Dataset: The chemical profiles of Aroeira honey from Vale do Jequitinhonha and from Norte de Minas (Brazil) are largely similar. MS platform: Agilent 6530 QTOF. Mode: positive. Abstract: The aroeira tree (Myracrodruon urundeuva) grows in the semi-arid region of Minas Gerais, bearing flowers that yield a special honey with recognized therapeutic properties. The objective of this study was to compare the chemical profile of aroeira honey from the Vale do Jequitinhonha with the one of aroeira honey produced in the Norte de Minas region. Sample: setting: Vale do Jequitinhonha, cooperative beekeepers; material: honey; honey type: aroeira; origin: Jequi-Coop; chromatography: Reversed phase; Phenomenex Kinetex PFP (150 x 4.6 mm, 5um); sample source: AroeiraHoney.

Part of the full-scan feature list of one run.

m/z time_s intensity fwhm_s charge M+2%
345.155 699 9.6e2 3 - -
223.128 700 3.0e3 8 - -
261.104 700 2.7e3 4 - -
337.120 700 2.1e3 6 - -
386.141 700 1.5e3 3 - -
198.126 700 1.4e3 22 - -
177.054 700 1.1e3 6 - -
116.930 700 9.7e2 9 - -
532.298 700 9.4e2 5 - -
223.131 700 3.0e3 9 1 -
217.083 700 1.9e3 3 - -
150.127 700 1.5e3 31 - -
303.147 700 1.5e3 30 - -
213.073 700 1.2e3 3 - -
124.111 700 1.2e3 6 - -
309.201 700 1.0e3 5 - -
119.085 700 1.0e3 28 - -
112.957 700 1.0e3 4 - -
110.102 700 9.0e2 4 - -
330.174 700 9.0e2 8 - -
441.803 701 1.3e3 15 - -
122.053 701 1.0e3 8 - -
167.105 701 9.5e2 5 - -
128.143 701 8.8e2 44 - -
277.133 701 3.3e3 5 - -
133.061 701 1.1e3 14 - -
318.124 702 1.5e3 4 - -
261.043 702 1.1e3 23 - -
286.142 702 1.1e3 3 - -
281.043 702 9.7e2 10 - -
313.164 702 9.4e2 4 - -
336.111 702 9.2e2 7 - -
277.177 702 9.1e2 4 - -
137.964 702 9.1e2 16 - -
414.193 702 8.6e2 4 - -
243.120 702 2.2e3 6 - -
432.188 702 1.4e3 3 - -
133.050 702 1.3e3 5 - -
287.146 702 1.2e3 6 - -
185.114 702 1.2e3 10 - -
943.990 702 1.0e3 22 - -
164.930 702 9.3e2 7 - -
265.106 702 9.2e2 3 - -
263.122 702 8.9e2 4 - -
406.217 703 2.9e3 5 2 -
102.128 703 2.4e3 54 - -
223.096 703 1.1e3 12 - -
450.214 703 1.1e3 7 - -
151.077 703 9.4e2 5 - -
415.166 703 9.4e2 3 - -
373.182 703 8.7e2 9 - -
410.149 703 1.2e3 4 - -
240.136 703 1.1e3 8 - -
243.941 703 9.3e2 13 - -
317.120 704 1.5e3 28 - -
130.065 704 1.3e3 9 - -
307.111 704 1.3e3 24 - -
122.131 704 1.2e3 4 - -
221.118 704 1.0e3 6 - -
632.258 704 9.5e2 8 - -
239.126 705 1.3e3 13 - -
136.076 705 1.2e3 5 - -
243.153 705 1.8e3 3 - -
158.059 705 1.6e3 9 - -
361.221 705 9.6e2 6 - -
151.033 705 9.2e2 3 - -
133.057 705 9.1e2 4 - -
344.149 706 1.9e3 3 - -
315.159 706 1.9e3 5 - -
270.119 706 1.4e3 4 - -
351.138 706 1.1e3 10 - -
368.067 706 1.1e3 9 - -
122.051 706 9.4e2 7 - -
349.180 706 9.0e2 6 - -
144.100 706 8.9e2 4 - -
117.069 706 8.8e2 9 - -
331.173 706 1.7e3 8 - -
142.122 706 1.6e3 10 - -
217.050 706 1.6e3 6 - -
331.110 706 1.4e3 5 - -
165.090 706 1.2e3 25 - -
415.163 706 9.3e2 6 - -
123.043 706 8.8e2 9 - -
232.028 707 2.0e3 5 - -
217.053 707 1.9e3 5 - -
235.061 707 1.5e3 4 - -
221.030 707 1.2e3 4 - -
218.049 707 1.2e3 3 - -
248.960 707 9.7e2 3 - -
339.130 707 9.4e2 10 - -
204.980 707 8.9e2 25 - -
237.007 707 3.4e3 4 - -
250.039 707 3.2e3 4 - -
107.049 707 2.9e3 5 - -
175.024 707 2.3e3 3 - -
288.978 707 2.3e3 3 - -
495.097 707 2.3e3 2 1 -
379.106 707 2.2e3 4 - -
194.973 707 2.2e3 4 - -
233.074 707 1.9e3 5 - -
321.122 707 1.8e3 7 - -
453.177 707 1.5e3 4 - -
353.125 707 1.4e3 5 - -
261.041 707 1.2e3 7 - -
105.039 707 1.2e3 4 - -
151.111 707 1.2e3 14 - -
194.993 707 1.2e3 4 - -
221.115 707 9.7e2 24 - -
441.296 707 9.6e2 24 - -
402.087 707 9.2e2 3 - -
309.129 708 2.7e3 4 - -
237.107 708 2.6e3 5 - -
469.155 708 2.2e3 4 - -
289.099 708 2.2e3 6 - -
325.126 708 1.5e3 6 - -
354.175 708 1.2e3 5 - -
685.364 708 1.2e3 4 - -
364.126 708 1.1e3 3 - -
116.932 708 9.5e2 7 - -
193.160 708 8.8e2 10 - -
237.144 708 8.8e2 7 - -
262.237 708 3.2e3 4 - -
237.110 708 2.9e3 6 - -
321.126 708 2.2e3 4 - -
133.100 708 1.7e3 8 - -
186.148 708 1.3e3 20 - -
197.117 708 1.2e3 6 - -
371.061 708 9.6e2 5 - -
361.148 708 9.5e2 5 - -
213.045 708 8.7e2 7 - -
111.044 709 2.3e3 6 - -
211.087 709 2.2e3 10 - -
365.113 709 1.7e3 8 - -
269.133 709 1.2e3 9 - -
373.173 709 1.1e3 3 - -
382.147 709 1.0e3 14 - -
193.122 709 8.9e2 11 - -
246.206 709 3.5e3 5 - -
291.195 709 3.1e3 10 1 -
181.122 709 2.9e3 5 - -
163.112 709 2.2e3 4 - -
153.129 709 2.1e3 3 - -
198.149 709 1.6e3 3 - -
281.044 709 1.4e3 11 - -
122.131 709 1.4e3 10 - -
136.022 709 1.3e3 9 - -
137.098 709 1.2e3 5 - -
195.097 709 1.1e3 9 - -
305.068 709 1.1e3 5 - -
179.105 709 9.2e2 8 - -
191.105 710 3.1e3 5 - -
329.173 710 2.5e3 9 - -
121.100 710 1.4e3 23 - -
305.156 710 1.3e3 6 - -
369.152 710 9.6e2 4 - -
139.075 710 9.3e2 8 - -
316.117 710 2.9e3 4 - -
315.105 710 2.4e3 4 - -
243.157 710 1.6e3 6 - -
352.096 710 1.5e3 3 - -
271.118 710 9.5e2 8 - -
281.134 710 9.4e2 5 - -
162.111 710 9.4e2 5 - -
134.095 710 8.7e2 10 - -
280.154 710 8.7e2 3 - -
151.075 711 1.6e3 7 - -
133.927 711 1.3e3 20 - -
309.124 711 1.3e3 4 - -
149.096 711 1.2e3 4 - -
235.093 711 1.2e3 9 - -
198.129 711 1.1e3 7 - -
429.240 711 9.7e2 4 - -
349.186 711 8.7e2 13 - -
428.232 711 2.4e3 5 2 -
454.196 711 1.5e3 4 - -
263.122 711 1.2e3 4 - -
282.111 711 1.2e3 5 - -
223.064 711 1.1e3 11 - -
269.065 711 8.8e2 6 - -
291.193 712 2.5e3 6 - -
170.997 712 1.0e3 9 - -
417.241 712 8.8e2 3 - -
275.119 712 1.8e3 7 - -
421.075 712 1.4e3 5 - -
412.177 712 1.3e3 3 - -
576.317 712 1.2e3 4 - -
239.091 712 1.2e3 6 - -
270.148 712 1.1e3 4 - -
325.120 713 1.1e3 2 - -
393.110 713 1.0e3 5 - -
581.275 713 3.3e3 5 1 -
213.148 713 3.1e3 7 - -
253.142 713 2.7e3 8 1 -
348.086 713 1.8e3 29 - -
425.216 713 9.7e2 14 - -
163.119 713 8.8e2 10 - -
365.155 713 8.7e2 6 - -
133.060 714 1.1e3 4 - -
151.033 714 8.7e2 6 - -
365.109 714 2.0e3 12 - -
337.116 714 1.9e3 7 - -
279.062 714 1.9e3 6 - -
441.800 714 1.4e3 11 - -
223.098 714 1.4e3 4 - -
133.049 714 1.2e3 12 - -
241.117 714 1.1e3 3 - -
194.120 714 9.0e2 15 - -
207.029 714 8.9e2 4 - -
382.151 715 9.7e2 8 - -
441.177 715 8.9e2 5 - -
337.121 715 1.4e3 9 - -
201.018 715 1.3e3 4 - -
127.073 715 1.0e3 10 - -
279.120 715 9.7e2 10 - -
362.175 715 9.4e2 3 - -
158.153 716 3.3e3 39 - -
249.110 716 3.1e3 5 - -
445.796 716 3.0e3 118 - -
315.149 716 2.4e3 5 - -
477.820 716 1.2e3 25 1 -
313.175 716 9.3e2 13 - -
405.245 716 3.1e3 9 - -
161.057 716 1.6e3 14 - -
111.091 716 1.3e3 10 - -
137.098 716 1.2e3 3 - -
315.154 717 3.5e3 17 - -
309.129 717 2.9e3 6 1 -
376.196 717 2.1e3 5 - -
455.183 717 2.1e3 12 1 -
361.101 717 1.2e3 4 - -
381.085 717 1.1e3 7 - -
162.114 717 1.0e3 5 - -
194.860 717 8.9e2 4 - -
346.154 717 1.9e3 12 - -
331.107 717 1.9e3 11 - -
143.061 717 1.7e3 10 - -
281.047 717 1.4e3 7 - -
116.974 717 1.1e3 14 - -
109.028 717 9.7e2 13 - -
443.800 717 9.7e2 14 - -
132.102 717 8.9e2 8 - -
265.142 718 1.3e3 4 - -
176.986 718 1.2e3 6 - -
207.102 718 1.0e3 10 - -
325.157 718 1.0e3 5 - -
144.100 718 9.3e2 4 - -
297.110 718 2.7e3 5 - -
220.111 718 2.0e3 6 - -
257.116 718 1.7e3 6 - -
211.089 718 1.4e3 4 - -
185.116 718 1.1e3 5 - -
146.061 718 1.0e3 14 - -
316.154 718 9.6e2 5 - -
165.055 718 9.2e2 10 - -
450.243 719 2.7e3 5 - -
329.172 719 2.1e3 8 - -
393.298 719 1.6e3 16 - -
201.123 719 1.5e3 16 - -
352.098 719 1.5e3 12 - -
114.091 719 1.3e3 8 - -
153.091 719 1.2e3 20 - -
162.112 719 1.2e3 5 - -
193.158 719 1.1e3 14 - -
351.142 719 1.1e3 6 - -
363.172 719 1.0e3 5 - -
239.088 719 9.5e2 11 - -
110.068 719 8.6e2 7 - -
313.123 719 2.9e3 7 - -
449.790 719 2.3e3 22 - -
303.146 719 1.8e3 9 - -
136.112 719 1.6e3 45 - -
109.076 719 1.4e3 10 - -
336.151 719 1.2e3 4 - -
121.100 719 1.0e3 11 - -
255.170 719 9.6e2 4 - -
227.128 719 9.4e2 4 - -
277.178 719 9.3e2 6 - -
133.064 719 9.1e2 9 - -
121.028 720 3.0e3 8 - -
159.083 720 1.8e3 25 - -
273.132 720 1.6e3 6 - -
261.045 720 1.4e3 8 - -
265.023 720 1.3e3 31 - -
367.123 720 1.3e3 10 - -
476.215 720 1.2e3 5 - -
251.128 720 1.1e3 18 - -
204.888 720 9.5e2 7 - -
315.111 720 9.2e2 3 - -
271.152 720 8.8e2 5 - -
313.126 720 2.0e3 9 - -
287.147 720 1.5e3 6 - -
241.085 720 1.3e3 4 - -
217.104 720 1.2e3 13 - -
122.133 720 1.1e3 4 - -
253.142 720 1.1e3 9 - -
363.109 720 1.0e3 5 - -
186.145 720 1.0e3 8 - -
167.033 720 9.7e2 9 - -
299.116 720 8.7e2 4 - -
353.242 721 2.4e3 4 - -
153.133 721 1.4e3 12 - -
116.930 721 1.2e3 10 - -
123.116 721 1.2e3 6 - -
134.892 721 1.1e3 19 - -
289.119 721 1.0e3 6 - -
133.012 721 9.5e2 6 - -
233.138 721 9.4e2 7 - -
104.106 721 8.9e2 24 - -
223.132 721 1.9e3 5 - -
348.083 721 1.5e3 7 - -
170.153 721 1.4e3 4 - -
118.065 721 1.1e3 11 - -
141.089 721 1.1e3 4 - -
439.250 721 1.1e3 4 - -
417.202 721 1.1e3 7 - -
382.149 721 9.8e2 5 - -
161.096 721 9.1e2 10 - -
238.140 721 9.1e2 6 - -
137.964 721 8.8e2 11 - -
355.129 722 3.4e3 8 - -
158.189 722 1.5e3 6 - -
241.142 723 1.1e3 7 - -
205.085 724 2.6e3 6 - -
184.985 724 2.4e3 4 - -
112.006 724 1.8e3 7 - -
139.963 724 1.6e3 5 - -
182.984 725 2.2e3 5 - -
185.042 725 2.0e3 5 - -
127.039 725 1.6e3 5 - -
137.132 725 1.6e3 6 - -
253.105 725 1.0e3 4 - -
197.079 726 2.2e3 5 - -
111.010 726 2.2e3 5 - -
391.284 726 1.9e3 15 - -
115.958 726 1.4e3 9 - -
198.150 726 1.0e3 3 - -
171.101 727 2.5e3 7 - -
151.035 727 2.3e3 4 - -
138.089 727 1.8e3 7 - -
158.002 727 1.6e3 5 - -
182.962 727 1.5e3 6 - -
143.002 727 1.5e3 5 - -
201.120 727 1.3e3 6 - -
155.107 727 1.3e3 5 - -
141.092 727 1.3e3 5 - -
114.066 727 1.2e3 8 - -
179.104 727 1.1e3 5 - -
145.954 727 9.9e2 6 - -
103.075 727 9.4e2 5 - -
149.044 727 2.0e3 3 - -
113.964 728 3.0e3 10 - -
